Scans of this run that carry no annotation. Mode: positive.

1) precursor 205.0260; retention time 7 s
84.960 100
174.987 55
98.987 42
116.998 28
144.994 21
135.010 18
102.971 18
156.975 17
163.004 17
184.972 15

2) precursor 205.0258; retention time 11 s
84.960 100
174.985 76
98.988 44
116.998 34
102.970 26
135.009 26
184.971 22
163.003 20
156.975 19
120.981 17

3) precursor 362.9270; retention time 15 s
300.886 100
90.977 31
278.904 14
301.888 12
158.964 9
282.878 8
226.953 6
302.885 5

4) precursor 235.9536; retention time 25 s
198.931 100
235.954 99
216.941 80
84.959 32
197.013 28
217.938 27
168.978 26
144.995 24
200.940 22
174.985 20

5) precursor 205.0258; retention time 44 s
84.960 100
174.986 61
98.987 34
102.971 31
116.997 30
135.009 23
184.970 21
156.976 17
181.016 17
144.994 17

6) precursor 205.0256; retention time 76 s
84.960 100
174.986 72
98.987 56
163.003 23
156.977 23
144.993 21
102.971 21
184.969 17
116.998 16
135.007 13

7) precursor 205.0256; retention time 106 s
84.960 100
174.986 73
98.987 59
163.003 36
116.998 32
144.993 30
184.969 30
102.971 29
156.976 24
153.019 21

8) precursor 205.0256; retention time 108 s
84.960 100
174.987 74
184.971 42
163.003 39
135.009 37
116.997 34
98.987 30
102.972 30
144.995 26
156.976 21

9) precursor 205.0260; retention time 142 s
84.960 100
174.986 78
98.987 45
156.975 24
117.000 23
184.971 23
144.993 23
163.004 18
102.971 18
135.009 15

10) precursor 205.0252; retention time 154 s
84.960 100
174.985 67
184.972 36
163.003 32
116.998 30
135.007 28
98.987 24
156.975 19
102.971 19
144.993 16

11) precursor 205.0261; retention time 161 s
84.960 100
174.986 90
98.987 63
189.996 32
135.008 30
108.046 29
184.970 29
116.998 28
156.976 27
171.986 25

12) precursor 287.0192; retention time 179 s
156.012 100
108.045 99
92.050 75
130.017 12
110.061 11
157.015 7
109.048 6
158.008 5
120.056 4
93.053 4

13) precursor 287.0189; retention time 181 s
156.012 100
108.045 99
92.050 70
110.060 10
130.018 8
157.015 8
109.047 7
158.009 6
120.056 5
93.053 5

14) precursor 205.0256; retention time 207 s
84.960 100
174.985 56
98.987 45
116.998 30
135.009 28
184.971 27
156.976 23
102.969 18
144.993 17
153.019 11

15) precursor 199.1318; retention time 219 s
174.985 100
176.982 68
156.975 36
138.964 24
194.992 22
158.970 20
125.004 19
192.990 16
120.955 10
140.962 9

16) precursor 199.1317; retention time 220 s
174.985 100
176.982 75
156.975 33
194.993 31
158.972 15
138.965 12
125.004 9
175.977 9
106.994 7
173.999 6

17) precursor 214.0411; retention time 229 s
212.036 100
108.045 86
170.054 63
92.050 46
198.020 33
156.012 28
172.091 27
84.961 24
180.008 24
140.018 23

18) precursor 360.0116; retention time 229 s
156.078 100
311.083 88
156.013 64
108.043 42
330.059 29
154.061 21
338.911 20
230.047 19
92.050 18
349.031 18

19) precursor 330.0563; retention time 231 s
156.077 100
156.012 68
311.082 67
108.044 54
92.050 32
230.046 32
127.050 24
245.106 20
105.034 18
214.088 17

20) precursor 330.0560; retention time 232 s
156.078 100
108.044 69
149.060 60
156.014 42
311.086 34
286.931 23
92.050 21
105.034 21
230.046 21
170.055 17

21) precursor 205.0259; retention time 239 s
84.960 100
174.986 40
98.987 38
116.996 25
135.008 22
184.970 16
163.003 15
102.971 14
156.976 13
153.021 13

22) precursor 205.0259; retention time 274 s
203.087 100
84.960 59
202.077 49
98.987 27
174.985 25
190.077 25
116.999 19
144.994 14
135.008 13
189.069 13

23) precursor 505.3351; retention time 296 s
505.336 100
428.850 16
447.868 11
369.887 9
368.891 7
446.865 6
386.898 6
410.843 5

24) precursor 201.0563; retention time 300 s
184.113 100
176.982 59
194.993 18
185.118 18
158.972 15
140.958 10
174.986 9
196.114 9
125.002 8
135.006 6

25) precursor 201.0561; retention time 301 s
184.113 100
176.982 46
194.993 17
158.969 13
185.116 12
174.985 8
175.973 8
125.003 7
177.984 6
98.988 6

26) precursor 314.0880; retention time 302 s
149.061 100
105.034 27
268.098 21
158.928 12
250.941 10
269.102 8
149.037 7
150.064 7
214.922 7
222.942 7

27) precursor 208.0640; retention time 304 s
184.113 100
174.986 14
70.980 11
185.117 8
184.970 8
156.082 6
84.960 5
88.993 5
156.975 4

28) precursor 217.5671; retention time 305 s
184.113 100
212.109 86
185.116 17
215.025 14
116.998 11
197.012 10
98.987 10
198.996 10
70.982 9
88.990 8

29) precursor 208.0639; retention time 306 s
184.113 100
174.986 10
185.119 10
70.980 9
184.969 5
84.962 5
88.992 5
168.080 4

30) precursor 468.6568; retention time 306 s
328.104 100
319.099 30
268.098 16
329.106 11
374.091 5
468.657 5

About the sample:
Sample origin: Homo sapiens
Acquired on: impact
Preparation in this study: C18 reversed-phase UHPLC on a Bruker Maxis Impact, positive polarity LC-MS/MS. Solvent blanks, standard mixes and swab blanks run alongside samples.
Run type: standard
Method: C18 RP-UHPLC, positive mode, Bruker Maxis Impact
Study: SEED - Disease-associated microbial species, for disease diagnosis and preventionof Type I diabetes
